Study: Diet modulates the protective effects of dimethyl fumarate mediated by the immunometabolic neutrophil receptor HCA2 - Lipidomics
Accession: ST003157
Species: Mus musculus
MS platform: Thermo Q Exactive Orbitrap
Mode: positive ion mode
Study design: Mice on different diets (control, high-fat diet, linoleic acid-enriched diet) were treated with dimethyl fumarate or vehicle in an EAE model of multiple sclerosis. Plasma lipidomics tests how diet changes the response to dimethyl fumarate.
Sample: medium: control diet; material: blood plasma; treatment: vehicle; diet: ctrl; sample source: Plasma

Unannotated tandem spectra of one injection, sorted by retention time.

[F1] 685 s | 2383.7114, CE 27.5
MZ: [184.074, 503.338, 603.541, 625.519, 626.525, 749.512, 750.519, 808.585, 809.591, 812.525]
rel: [33.18, 10.08, 32.42, 100.00, 34.86, 66.46, 28.22, 73.78, 28.39, 17.54]

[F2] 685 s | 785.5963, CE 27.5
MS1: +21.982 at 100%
MZ: [86.097, 91.950, 184.074, 414.309, 632.127, 649.494]
rel: [2.82, 8.05, 100.00, 2.10, 2.17, 2.36]

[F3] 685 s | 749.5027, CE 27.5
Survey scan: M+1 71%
MZ: [81.070, 91.948, 91.955, 146.982, 184.074, 185.077, 203.202, 303.800, 372.949, 625.515]
rel: [2.35, 5.16, 5.94, 33.37, 100.00, 10.03, 2.21, 2.83, 2.76, 7.38]

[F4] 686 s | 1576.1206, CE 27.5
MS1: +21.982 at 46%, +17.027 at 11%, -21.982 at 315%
MZ: [125.000, 146.982, 184.074, 185.077, 186.079, 603.538, 625.518, 749.513, 788.612, 808.586]
rel: [4.17, 23.01, 100.00, 15.78, 6.28, 13.60, 48.44, 26.34, 3.87, 26.10]

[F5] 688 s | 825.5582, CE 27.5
MZ: [86.097, 91.950, 162.956, 184.074, 185.077]
rel: [7.35, 3.77, 9.65, 100.00, 10.61]

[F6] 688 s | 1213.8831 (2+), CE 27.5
MZ: [603.537, 625.520, 626.525, 649.517, 749.517, 750.517, 773.513, 808.585, 809.594, 832.588]
rel: [27.61, 100.00, 27.34, 62.84, 55.18, 19.78, 32.08, 74.46, 37.28, 32.89]

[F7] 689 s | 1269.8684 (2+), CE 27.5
MZ: [603.538, 625.518, 626.525, 749.511, 750.514, 808.583, 809.591, 1156.851, 1324.403, 2485.309]
rel: [22.58, 66.70, 15.20, 60.21, 13.04, 100.00, 23.93, 10.50, 10.85, 11.68]

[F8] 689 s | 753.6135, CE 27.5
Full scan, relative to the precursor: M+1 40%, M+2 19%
MZ: [57.070, 71.086, 86.097, 91.948, 91.954, 184.074]
rel: [2.66, 2.43, 3.49, 5.37, 7.66, 100.00]

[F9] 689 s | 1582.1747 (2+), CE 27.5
MZ: [340.657, 603.532, 625.521, 749.510, 791.823, 796.610, 808.587, 809.591, 919.569, 2338.978]
rel: [16.03, 20.25, 67.72, 31.69, 17.66, 30.88, 100.00, 31.40, 17.83, 24.04]

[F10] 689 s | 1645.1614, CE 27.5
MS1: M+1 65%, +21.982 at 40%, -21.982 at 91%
MZ: [146.982, 615.061, 625.521, 626.527, 675.536, 749.503, 808.584, 809.602, 849.397, 870.905]
rel: [100.00, 43.55, 83.50, 73.44, 40.62, 56.05, 64.21, 50.78, 47.46, 42.48]

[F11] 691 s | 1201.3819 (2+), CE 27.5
MZ: [465.239, 603.537, 604.536, 625.519, 626.521, 749.512, 750.518, 808.585, 809.589, 1292.395]
rel: [4.28, 27.42, 6.16, 100.00, 30.22, 68.21, 20.65, 76.90, 22.62, 4.06]

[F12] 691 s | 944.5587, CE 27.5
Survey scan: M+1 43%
MZ: [86.097, 91.952, 146.982, 229.205, 342.389, 577.197, 603.538, 625.519, 749.514, 808.588]
rel: [39.38, 26.39, 98.39, 5.92, 5.55, 5.92, 29.03, 100.00, 51.37, 41.09]

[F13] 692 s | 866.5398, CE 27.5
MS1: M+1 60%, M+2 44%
MZ: [86.097, 91.950, 146.982, 198.086, 279.980, 309.280, 603.531, 625.521, 749.507, 808.578]
rel: [34.72, 33.40, 99.02, 10.03, 9.95, 13.89, 19.91, 100.00, 35.25, 36.35]

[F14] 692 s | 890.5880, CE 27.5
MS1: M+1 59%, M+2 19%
MZ: [86.097, 91.948, 91.954, 146.982, 184.074, 603.536, 625.518, 649.521, 749.508, 808.586]
rel: [33.79, 16.43, 49.41, 100.00, 13.00, 32.67, 83.35, 13.13, 27.81, 24.07]

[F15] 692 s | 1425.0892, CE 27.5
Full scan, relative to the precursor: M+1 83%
MZ: [145.820, 146.982, 161.831, 175.130, 246.192, 355.177, 603.533, 612.543, 625.516, 808.581]
rel: [22.36, 100.00, 19.31, 25.10, 20.23, 24.39, 48.10, 24.88, 81.10, 41.87]

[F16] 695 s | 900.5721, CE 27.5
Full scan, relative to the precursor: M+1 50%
MZ: [86.097, 91.952, 146.982, 341.306, 627.541, 649.519, 689.238, 718.106, 773.507, 832.576]
rel: [35.06, 41.11, 50.49, 10.53, 9.56, 100.00, 8.45, 9.33, 29.64, 29.44]

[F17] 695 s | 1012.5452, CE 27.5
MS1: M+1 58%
MZ: [86.097, 91.950, 91.956, 146.982, 153.991, 273.174, 490.523, 625.520, 749.508, 808.580]
rel: [35.35, 66.41, 22.00, 85.01, 16.00, 18.90, 17.99, 100.00, 76.61, 76.32]

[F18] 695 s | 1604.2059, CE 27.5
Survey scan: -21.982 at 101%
MZ: [121.405, 122.340, 146.982, 184.073, 625.518, 720.616, 749.514, 759.540, 1212.712]
rel: [24.60, 24.45, 100.00, 92.43, 52.39, 53.66, 54.25, 69.14, 49.34]

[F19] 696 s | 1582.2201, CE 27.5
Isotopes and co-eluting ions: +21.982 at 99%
MZ: [146.982, 184.074, 261.260, 276.097, 590.594, 603.548, 625.524, 749.338, 749.517, 808.586]
rel: [24.38, 100.00, 7.25, 7.05, 9.43, 10.31, 16.10, 9.50, 9.52, 10.58]

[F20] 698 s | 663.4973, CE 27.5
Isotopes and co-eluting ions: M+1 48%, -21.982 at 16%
MZ: [91.948, 91.954, 133.887, 313.275, 422.913, 439.204, 495.269, 551.333, 646.341, 663.499]
rel: [11.19, 16.78, 6.65, 7.18, 6.69, 21.19, 64.84, 30.08, 6.09, 100.00]

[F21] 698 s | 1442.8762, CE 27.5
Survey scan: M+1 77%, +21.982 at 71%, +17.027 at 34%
MZ: [126.055, 186.077, 204.087, 250.254, 264.270, 347.141, 421.981, 446.903, 495.763, 1339.181]
rel: [20.56, 58.79, 100.00, 44.85, 29.71, 18.99, 16.20, 16.99, 19.07, 20.68]

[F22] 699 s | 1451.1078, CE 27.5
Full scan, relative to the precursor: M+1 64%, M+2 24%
MZ: [146.982, 498.915, 603.533, 625.518, 749.503, 808.564, 827.514, 907.283, 1126.518, 1177.444]
rel: [100.00, 19.93, 18.59, 50.34, 25.76, 23.08, 22.09, 19.08, 22.71, 19.49]

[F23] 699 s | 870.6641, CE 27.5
MZ: [86.097, 91.949, 91.955, 146.982, 184.074, 249.292, 665.546, 687.533, 711.774, 788.513]
rel: [13.06, 6.26, 3.39, 20.13, 100.00, 2.23, 3.43, 21.94, 2.37, 3.46]

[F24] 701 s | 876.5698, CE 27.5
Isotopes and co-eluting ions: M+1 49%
MZ: [86.097, 91.953, 146.982, 184.074, 465.234, 469.269, 603.539, 625.518, 749.512, 808.581]
rel: [34.47, 10.09, 100.00, 6.13, 3.82, 3.51, 18.53, 85.45, 34.77, 23.36]

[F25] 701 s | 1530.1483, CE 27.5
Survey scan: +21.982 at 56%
MZ: [125.000, 146.982, 166.261, 168.928, 180.634, 184.074, 185.078, 445.011, 637.669, 1093.925]
rel: [3.70, 4.33, 2.73, 2.15, 2.11, 100.00, 4.11, 2.37, 2.42, 2.62]

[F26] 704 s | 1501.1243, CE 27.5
MZ: [123.241, 146.982, 296.197, 599.527, 629.557, 651.534, 775.529, 834.595, 906.633, 1213.430]
rel: [8.77, 61.62, 7.46, 7.89, 35.91, 100.00, 40.50, 34.50, 9.80, 9.41]

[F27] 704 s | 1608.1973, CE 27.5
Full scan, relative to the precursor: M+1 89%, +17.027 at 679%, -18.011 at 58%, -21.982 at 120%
MZ: [146.982, 184.074, 591.539, 613.517, 629.552, 651.531, 737.513, 775.534, 796.592, 834.598]
rel: [46.66, 100.00, 11.57, 39.26, 14.72, 65.62, 16.60, 23.63, 24.69, 16.04]

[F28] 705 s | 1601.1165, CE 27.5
MZ: [146.982, 184.074, 185.077, 186.078, 651.538, 652.538, 775.529, 834.600, 835.604, 1316.505]
rel: [13.81, 100.00, 9.75, 4.62, 17.16, 11.08, 6.62, 9.19, 6.39, 4.37]

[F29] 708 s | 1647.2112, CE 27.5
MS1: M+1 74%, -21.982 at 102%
MZ: [146.982, 184.074, 629.551, 630.554, 651.534, 652.537, 775.527, 776.529, 834.601, 835.603]
rel: [52.10, 11.58, 18.47, 12.66, 100.00, 65.38, 43.04, 28.86, 33.79, 31.64]

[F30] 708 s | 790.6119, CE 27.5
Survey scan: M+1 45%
MZ: [86.097, 184.074, 185.077, 186.079]
rel: [3.30, 100.00, 2.19, 2.42]

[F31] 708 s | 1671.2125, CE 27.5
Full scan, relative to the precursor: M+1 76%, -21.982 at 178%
MZ: [146.982, 651.534, 652.543, 675.537, 676.532, 775.534, 776.532, 799.532, 834.612, 858.604]
rel: [75.34, 87.35, 40.01, 100.00, 48.90, 43.07, 21.26, 33.42, 28.32, 24.13]

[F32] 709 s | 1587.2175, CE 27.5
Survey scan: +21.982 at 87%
MZ: [125.000, 146.982, 184.074, 185.078, 204.605, 651.533, 668.299, 1201.762]
rel: [2.91, 2.94, 100.00, 5.97, 2.05, 4.28, 3.05, 3.25]

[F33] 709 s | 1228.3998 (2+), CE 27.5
MZ: [625.519, 651.535, 652.538, 749.511, 775.531, 776.537, 808.592, 809.588, 834.609, 835.605]
rel: [29.76, 100.00, 60.40, 33.42, 50.78, 25.95, 27.81, 18.21, 66.50, 45.39]

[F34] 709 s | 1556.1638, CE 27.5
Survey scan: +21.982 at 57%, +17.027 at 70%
MZ: [125.000, 146.982, 184.074, 185.076, 256.714, 274.320, 287.792, 959.017, 1521.467, 1524.624]
rel: [5.38, 4.66, 100.00, 3.71, 3.96, 4.23, 4.37, 5.01, 6.38, 6.12]

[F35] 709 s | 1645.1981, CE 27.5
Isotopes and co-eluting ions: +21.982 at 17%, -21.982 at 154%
MZ: [146.982, 184.073, 629.553, 649.520, 651.536, 652.540, 675.539, 775.532, 799.533, 834.605]
rel: [90.04, 30.32, 25.27, 32.35, 100.00, 40.09, 39.53, 49.85, 21.53, 36.79]

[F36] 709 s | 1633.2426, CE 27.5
MZ: [146.982, 184.074, 629.554, 651.535, 652.538, 775.524, 776.537, 820.546, 834.605, 835.613]
rel: [51.76, 100.00, 19.53, 75.00, 51.76, 30.59, 19.43, 8.48, 27.59, 18.90]

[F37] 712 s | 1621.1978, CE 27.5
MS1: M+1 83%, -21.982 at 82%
MZ: [146.982, 625.523, 626.524, 651.535, 652.540, 749.513, 775.534, 776.529, 834.602, 835.607]
rel: [100.00, 46.22, 37.99, 73.93, 63.57, 31.37, 28.52, 27.95, 33.20, 23.17]

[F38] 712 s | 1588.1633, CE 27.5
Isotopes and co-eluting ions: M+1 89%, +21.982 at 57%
MZ: [125.000, 146.981, 184.074, 185.077, 238.557]
rel: [4.46, 2.71, 100.00, 2.33, 2.09]

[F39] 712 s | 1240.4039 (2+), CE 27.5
MZ: [629.552, 651.534, 652.538, 775.527, 776.534, 834.602, 835.605, 1704.338, 1920.241, 2175.401]
rel: [18.63, 100.00, 21.58, 60.11, 15.62, 63.38, 13.62, 7.64, 5.44, 5.52]

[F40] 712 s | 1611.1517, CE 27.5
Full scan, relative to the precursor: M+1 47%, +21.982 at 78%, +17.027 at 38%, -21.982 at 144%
MZ: [146.982, 184.073, 197.863, 293.694, 629.549, 651.535, 652.542, 775.525, 776.533, 834.610]
rel: [81.25, 97.22, 15.60, 15.69, 25.17, 100.00, 73.29, 37.21, 31.32, 23.94]

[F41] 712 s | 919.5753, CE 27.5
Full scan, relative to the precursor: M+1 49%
MZ: [86.097, 91.949, 91.955, 146.982, 457.745, 629.554, 636.418, 651.533, 775.526, 834.596]
rel: [41.04, 26.86, 15.42, 78.32, 10.95, 13.35, 11.37, 100.00, 39.16, 36.65]

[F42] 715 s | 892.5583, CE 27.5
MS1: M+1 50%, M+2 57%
MZ: [86.097, 91.952, 146.982, 311.859, 629.548, 651.535, 711.345, 775.521, 834.594, 843.551]
rel: [33.47, 41.85, 100.00, 11.38, 18.55, 98.14, 11.91, 41.92, 20.48, 11.97]

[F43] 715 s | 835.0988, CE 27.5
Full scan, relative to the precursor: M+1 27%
MZ: [86.097, 91.952, 109.102, 146.982, 184.074, 491.254, 629.554, 651.534, 652.536, 775.527]
rel: [33.08, 5.51, 2.84, 100.00, 12.56, 4.03, 17.03, 58.30, 6.62, 9.40]

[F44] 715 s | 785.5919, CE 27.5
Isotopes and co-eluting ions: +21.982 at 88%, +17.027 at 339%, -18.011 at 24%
MZ: [86.097, 91.954, 184.074, 185.078, 196.056, 449.792, 668.599, 746.653]
rel: [5.97, 5.90, 100.00, 8.73, 2.11, 2.22, 2.03, 2.23]

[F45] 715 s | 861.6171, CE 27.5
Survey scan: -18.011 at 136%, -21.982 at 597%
MZ: [86.097, 91.947, 91.953, 109.859, 112.127, 146.982, 184.075, 367.427, 499.313, 678.558]
rel: [30.25, 22.16, 45.46, 12.34, 11.18, 100.00, 17.41, 12.79, 12.62, 58.54]

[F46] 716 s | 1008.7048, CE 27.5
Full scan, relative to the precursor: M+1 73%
MZ: [89.060, 91.950, 108.055, 142.026, 219.175, 649.518, 764.321]
rel: [13.89, 37.65, 11.33, 12.38, 20.91, 100.00, 13.84]

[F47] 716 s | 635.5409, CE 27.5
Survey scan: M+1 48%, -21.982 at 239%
MZ: [67.055, 81.070, 91.054, 91.948, 91.954, 93.070, 95.086, 264.960, 307.300, 591.509]
rel: [75.29, 58.64, 54.00, 85.79, 100.00, 51.90, 52.29, 51.42, 94.68, 52.34]

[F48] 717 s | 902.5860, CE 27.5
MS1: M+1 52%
MZ: [86.097, 91.953, 146.982, 188.009, 469.267, 491.255, 629.553, 651.534, 775.526, 834.601]
rel: [33.54, 4.64, 82.91, 2.26, 2.60, 4.44, 21.01, 100.00, 39.50, 27.05]

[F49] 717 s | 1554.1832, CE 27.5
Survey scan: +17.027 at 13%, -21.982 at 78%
MZ: [144.604, 146.982, 160.961, 173.170, 212.206, 537.525, 651.535, 678.293, 683.501, 684.507]
rel: [16.09, 66.26, 20.78, 18.05, 18.09, 29.32, 100.00, 28.34, 67.43, 36.13]

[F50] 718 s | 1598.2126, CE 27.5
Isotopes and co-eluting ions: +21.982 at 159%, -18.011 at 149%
MZ: [146.981, 184.074, 363.366, 377.640, 415.028, 424.433, 834.608, 844.919, 1050.030, 1595.718]
rel: [7.58, 100.00, 8.48, 7.68, 8.56, 5.67, 8.55, 8.18, 8.72, 8.45]

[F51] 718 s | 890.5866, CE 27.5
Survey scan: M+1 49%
MZ: [86.097, 91.951, 91.956, 146.982, 588.033, 617.548, 625.514, 639.536, 763.524, 822.590]
rel: [41.28, 38.40, 10.24, 100.00, 10.96, 26.90, 13.06, 75.00, 34.77, 19.06]

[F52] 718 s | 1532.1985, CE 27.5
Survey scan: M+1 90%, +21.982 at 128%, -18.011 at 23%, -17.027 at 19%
MZ: [112.532, 125.000, 149.679, 151.316, 155.375, 161.175, 184.074, 259.159, 540.121]
rel: [4.28, 4.64, 4.03, 4.22, 4.74, 4.32, 100.00, 4.25, 4.47]

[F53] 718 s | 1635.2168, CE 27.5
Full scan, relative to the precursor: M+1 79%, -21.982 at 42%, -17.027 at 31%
MZ: [146.982, 184.074, 651.538, 652.543, 775.534, 834.602, 1020.930, 1073.203, 1334.046, 1455.811]
rel: [100.00, 69.04, 62.60, 65.67, 41.26, 44.24, 40.70, 41.28, 37.28, 39.23]

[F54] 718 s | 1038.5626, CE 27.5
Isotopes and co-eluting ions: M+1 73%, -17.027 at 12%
MZ: [86.097, 91.948, 91.954, 146.982, 403.473, 629.554, 651.539, 775.522, 834.608, 1007.891]
rel: [16.11, 29.71, 25.20, 54.35, 15.49, 22.08, 100.00, 51.46, 69.29, 18.15]

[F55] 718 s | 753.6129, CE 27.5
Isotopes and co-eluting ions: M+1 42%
MZ: [59.899, 91.952, 184.074, 580.766, 738.386]
rel: [2.09, 11.95, 100.00, 3.31, 3.15]

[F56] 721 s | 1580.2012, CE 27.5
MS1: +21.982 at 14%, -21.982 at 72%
MZ: [146.981, 184.075, 564.545, 651.536, 652.537, 709.510, 710.513, 768.587, 775.530, 834.609]
rel: [100.00, 34.72, 44.90, 95.26, 52.15, 74.41, 45.14, 35.99, 63.87, 54.88]

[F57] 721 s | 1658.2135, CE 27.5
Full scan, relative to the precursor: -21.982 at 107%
MZ: [146.982, 651.535, 652.538, 663.538, 664.541, 693.825, 776.532, 834.596, 846.601, 1506.031]
rel: [69.29, 100.00, 31.96, 87.89, 67.82, 29.22, 32.18, 42.38, 41.58, 30.37]

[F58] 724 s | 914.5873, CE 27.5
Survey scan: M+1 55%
MZ: [86.097, 91.949, 91.955, 146.982, 184.075, 355.322, 641.549, 663.535, 787.530, 846.601]
rel: [34.35, 9.76, 6.45, 48.46, 5.60, 5.35, 9.91, 100.00, 36.99, 16.44]

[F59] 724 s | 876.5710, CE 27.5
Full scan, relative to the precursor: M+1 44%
MZ: [86.097, 91.948, 91.954, 146.982, 184.074, 554.941, 603.534, 625.520, 749.513, 808.584]
rel: [39.21, 11.76, 12.90, 100.00, 14.56, 6.92, 30.54, 92.58, 41.31, 26.39]

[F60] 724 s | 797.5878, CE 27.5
MZ: [86.097, 91.949, 146.982, 184.074, 185.078, 614.522]
rel: [5.28, 2.36, 8.40, 100.00, 7.67, 2.38]

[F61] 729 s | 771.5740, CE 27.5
MZ: [81.070, 86.097, 91.950, 93.070, 95.086, 97.102, 146.983, 184.074, 185.078, 630.555]
rel: [3.29, 4.98, 8.65, 2.79, 4.24, 3.63, 3.56, 100.00, 4.20, 21.15]

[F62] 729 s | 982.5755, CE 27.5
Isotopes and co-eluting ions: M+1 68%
MZ: [91.951, 109.141, 146.983, 243.970, 299.169, 309.281, 377.059, 663.531, 665.625, 747.683]
rel: [100.00, 21.08, 27.05, 23.38, 22.88, 28.56, 21.56, 82.52, 24.90, 24.99]

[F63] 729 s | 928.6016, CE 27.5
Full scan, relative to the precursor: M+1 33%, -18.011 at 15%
MZ: [85.878, 86.096, 89.060, 92.991, 146.982, 190.789, 421.281, 663.538, 677.548, 759.795]
rel: [47.49, 76.81, 49.41, 51.61, 100.00, 52.49, 56.35, 65.67, 99.22, 59.72]

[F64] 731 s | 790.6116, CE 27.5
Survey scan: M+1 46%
MZ: [86.097, 91.949, 184.074, 185.077, 186.078]
rel: [3.01, 3.33, 100.00, 3.84, 2.93]

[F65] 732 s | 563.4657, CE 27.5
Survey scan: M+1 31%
MZ: [90.116, 91.954, 96.003, 101.875, 177.856, 284.980, 518.112, 563.463]
rel: [38.21, 61.77, 41.60, 39.60, 39.26, 39.09, 44.53, 100.00]

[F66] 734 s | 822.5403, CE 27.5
MZ: [86.097, 146.982, 167.980, 184.074, 617.550, 639.535, 763.527, 822.539]
rel: [9.00, 17.79, 4.17, 100.00, 2.99, 9.80, 2.24, 14.00]

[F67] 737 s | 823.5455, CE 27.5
MZ: [81.070, 86.097, 146.982, 184.074, 185.078, 618.556, 639.537, 640.538, 764.532, 823.535]
rel: [2.22, 19.92, 51.81, 100.00, 10.47, 9.88, 3.37, 24.44, 5.70, 6.46]

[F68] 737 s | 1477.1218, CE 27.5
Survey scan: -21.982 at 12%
MZ: [146.982, 148.954, 651.527, 1010.709, 1451.095]
rel: [93.95, 28.96, 100.00, 41.89, 35.01]

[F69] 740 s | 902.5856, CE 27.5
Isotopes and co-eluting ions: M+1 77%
MZ: [86.097, 91.950, 146.982, 339.108, 490.590, 579.600, 629.543, 651.532, 775.519, 834.601]
rel: [29.13, 61.28, 82.47, 16.78, 18.27, 18.38, 25.66, 100.00, 47.49, 30.18]

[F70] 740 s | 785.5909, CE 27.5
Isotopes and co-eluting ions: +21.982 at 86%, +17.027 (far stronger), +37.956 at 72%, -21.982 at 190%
MZ: [86.097, 91.950, 140.909, 146.982, 184.074, 185.078, 602.523]
rel: [8.16, 8.89, 2.43, 13.96, 100.00, 11.36, 4.50]

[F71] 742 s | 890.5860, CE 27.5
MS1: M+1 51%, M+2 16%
MZ: [86.097, 91.951, 146.982, 184.074, 514.118, 617.552, 639.536, 763.529, 814.999, 822.606]
rel: [37.35, 16.66, 100.00, 41.53, 4.90, 30.52, 87.70, 36.72, 4.90, 33.91]

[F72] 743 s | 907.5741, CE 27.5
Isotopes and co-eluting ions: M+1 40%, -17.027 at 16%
MZ: [86.891, 91.952, 109.053, 146.982, 469.574, 639.540, 749.586, 779.536]
rel: [39.31, 71.92, 44.17, 100.00, 46.34, 67.53, 43.21, 42.70]

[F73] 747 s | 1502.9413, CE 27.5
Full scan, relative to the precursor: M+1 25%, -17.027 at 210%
MZ: [126.056, 138.056, 144.066, 186.077, 187.080, 204.087, 264.270, 265.273, 290.089, 631.622]
rel: [25.44, 15.41, 19.27, 47.71, 12.38, 100.00, 53.03, 28.61, 13.89, 12.01]

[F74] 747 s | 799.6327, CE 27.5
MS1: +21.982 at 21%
MZ: [86.097, 91.952, 184.074, 185.078, 186.078]
rel: [3.67, 2.75, 100.00, 18.48, 11.21]

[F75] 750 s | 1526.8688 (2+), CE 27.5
MZ: [242.202, 282.023, 352.062, 487.221, 678.903, 1009.978, 1197.802, 1305.777, 1508.866, 1526.861]
rel: [3.10, 3.79, 10.88, 3.89, 4.63, 4.90, 100.00, 11.30, 9.68, 33.59]

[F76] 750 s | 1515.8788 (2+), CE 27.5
MZ: [440.122, 700.407, 848.127, 895.529, 1176.057, 1197.799, 1198.798, 1526.886, 1793.052, 2727.836]
rel: [5.63, 6.51, 6.00, 5.95, 7.84, 100.00, 34.23, 10.77, 7.45, 6.93]

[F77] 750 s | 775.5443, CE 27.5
MZ: [91.953, 120.967, 132.988, 164.009, 184.074, 185.078, 242.063, 352.061, 634.530, 732.498]
rel: [15.47, 22.39, 9.64, 20.68, 100.00, 17.47, 6.80, 38.35, 7.51, 10.67]

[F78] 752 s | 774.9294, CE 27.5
MZ: [86.097, 91.951, 120.967, 164.009, 168.825, 184.074, 185.078, 186.078, 352.063, 633.522]
rel: [5.19, 9.38, 5.89, 8.80, 2.37, 100.00, 6.37, 2.54, 13.29, 4.10]

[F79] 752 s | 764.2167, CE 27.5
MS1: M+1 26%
MZ: [91.057, 91.953, 184.074, 185.078, 301.060, 302.060, 303.059, 361.026, 362.029, 363.024]
rel: [9.00, 23.94, 100.00, 15.64, 15.52, 10.04, 11.24, 9.26, 8.61, 8.09]

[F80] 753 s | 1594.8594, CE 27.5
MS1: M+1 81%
MZ: [126.100, 153.743, 183.289, 269.063, 298.186, 859.923, 1197.797]
rel: [13.90, 13.51, 17.21, 18.98, 18.86, 27.25, 100.00]

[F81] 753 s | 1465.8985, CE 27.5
MZ: [155.110, 264.268, 311.751, 599.382, 651.893, 1006.636, 1241.367]
rel: [58.94, 100.00, 56.88, 74.61, 68.99, 69.68, 79.25]

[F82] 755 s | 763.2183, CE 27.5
MZ: [86.097, 184.074, 185.078, 301.060]
rel: [3.85, 100.00, 5.71, 2.77]

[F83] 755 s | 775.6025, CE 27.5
MZ: [65.950, 91.951, 146.982, 184.074, 185.078, 352.062, 386.330, 554.130, 646.463, 773.461]
rel: [5.42, 17.16, 7.50, 100.00, 18.47, 12.92, 5.54, 4.87, 5.54, 5.75]

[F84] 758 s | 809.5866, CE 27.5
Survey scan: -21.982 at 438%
MZ: [86.097, 91.951, 146.982, 184.074, 185.078, 604.539, 625.569, 626.499, 626.574, 750.559]
rel: [44.95, 18.98, 100.00, 62.94, 7.10, 18.54, 14.31, 13.17, 50.24, 17.71]

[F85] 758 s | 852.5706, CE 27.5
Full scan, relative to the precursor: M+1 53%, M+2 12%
MZ: [86.097, 91.948, 91.954, 146.982, 184.074, 579.536, 601.518, 651.611, 725.513, 784.582]
rel: [28.05, 7.66, 15.23, 100.00, 32.28, 27.20, 49.05, 5.53, 33.76, 20.51]

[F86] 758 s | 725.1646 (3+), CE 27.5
MZ: [299.064, 348.616, 359.031, 395.285, 520.233, 601.518, 923.607, 936.427, 1234.597, 1326.037]
rel: [97.90, 63.96, 93.31, 70.65, 82.23, 100.00, 81.64, 81.40, 83.25, 85.60]

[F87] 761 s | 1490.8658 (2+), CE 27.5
MZ: [266.320, 411.894, 822.954, 1142.881, 1171.781, 1172.787, 1173.791, 1483.869, 1500.878, 1903.156]
rel: [6.76, 8.20, 8.67, 9.66, 100.00, 93.41, 22.60, 13.66, 14.82, 9.98]

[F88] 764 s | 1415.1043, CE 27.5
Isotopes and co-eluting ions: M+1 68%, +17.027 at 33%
MZ: [130.905, 146.982, 312.106, 401.847, 463.171, 617.549, 639.529, 763.523, 1130.233]
rel: [35.94, 97.80, 34.50, 38.31, 35.72, 74.02, 100.00, 56.40, 43.87]

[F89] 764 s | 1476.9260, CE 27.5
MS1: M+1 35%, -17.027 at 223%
MZ: [126.055, 138.055, 186.077, 187.080, 204.087, 205.091, 264.268, 265.273, 672.043, 1045.066]
rel: [37.18, 21.07, 47.66, 21.74, 100.00, 32.59, 46.24, 49.17, 17.68, 16.70]

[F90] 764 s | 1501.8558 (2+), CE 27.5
MZ: [352.062, 438.143, 969.695, 1136.613, 1171.782, 1172.791, 1483.852, 1501.854, 1536.041, 1808.194]
rel: [13.68, 11.75, 12.82, 11.17, 70.80, 100.00, 35.11, 51.61, 13.27, 14.72]

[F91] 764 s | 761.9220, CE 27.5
MZ: [86.097, 184.074, 185.078, 186.079]
rel: [3.84, 100.00, 11.66, 3.59]

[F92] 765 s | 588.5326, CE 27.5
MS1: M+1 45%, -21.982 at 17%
MZ: [65.022, 91.953, 122.935, 153.100, 307.298, 332.828, 588.534]
rel: [6.58, 32.74, 6.56, 6.67, 8.78, 7.51, 100.00]

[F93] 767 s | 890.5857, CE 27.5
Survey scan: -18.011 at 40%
MZ: [86.097, 91.951, 146.982, 184.074, 239.278, 487.496, 504.350, 617.554, 639.534, 763.519]
rel: [15.87, 20.00, 36.77, 100.00, 12.16, 12.92, 14.66, 15.12, 30.22, 12.00]

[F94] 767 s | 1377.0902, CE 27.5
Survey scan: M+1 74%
MZ: [146.982, 180.892, 200.113, 475.164, 579.537, 599.968, 601.517, 625.716, 725.508, 784.578]
rel: [100.00, 7.91, 8.00, 6.81, 42.72, 7.42, 79.10, 8.81, 49.07, 35.86]

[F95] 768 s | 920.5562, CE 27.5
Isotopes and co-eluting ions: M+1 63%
MZ: [91.947, 91.954, 146.982, 180.927, 276.998, 325.066, 579.530, 601.516, 725.511, 784.579]
rel: [45.29, 72.90, 100.00, 20.45, 23.74, 22.79, 30.05, 36.82, 26.88, 38.26]

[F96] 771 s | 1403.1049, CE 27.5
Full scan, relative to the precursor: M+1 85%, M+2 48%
MZ: [146.982, 441.239, 579.536, 601.518, 605.552, 627.535, 725.512, 751.530, 784.584, 810.601]
rel: [100.00, 3.17, 23.78, 40.50, 17.85, 49.12, 28.47, 29.81, 24.57, 23.25]

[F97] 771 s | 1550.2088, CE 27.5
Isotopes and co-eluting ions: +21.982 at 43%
MZ: [125.000, 184.074, 762.607]
rel: [2.37, 100.00, 2.58]

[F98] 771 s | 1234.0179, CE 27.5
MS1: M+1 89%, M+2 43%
MZ: [86.096, 91.952, 146.982, 168.217, 615.499, 627.533, 641.513, 751.521, 810.596, 1136.432]
rel: [11.98, 41.82, 33.40, 9.22, 71.24, 15.04, 100.00, 15.09, 16.70, 10.07]

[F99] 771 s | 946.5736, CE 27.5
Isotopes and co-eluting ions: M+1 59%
MZ: [71.953, 86.097, 91.950, 146.982, 368.324, 605.549, 627.534, 696.742, 751.528, 810.600]
rel: [7.43, 34.40, 34.11, 100.00, 7.39, 23.67, 69.82, 9.16, 41.04, 35.55]

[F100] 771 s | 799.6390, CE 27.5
MZ: [86.097, 91.949, 91.955, 167.980, 184.074, 185.078]
rel: [3.24, 7.20, 4.31, 2.49, 100.00, 12.37]
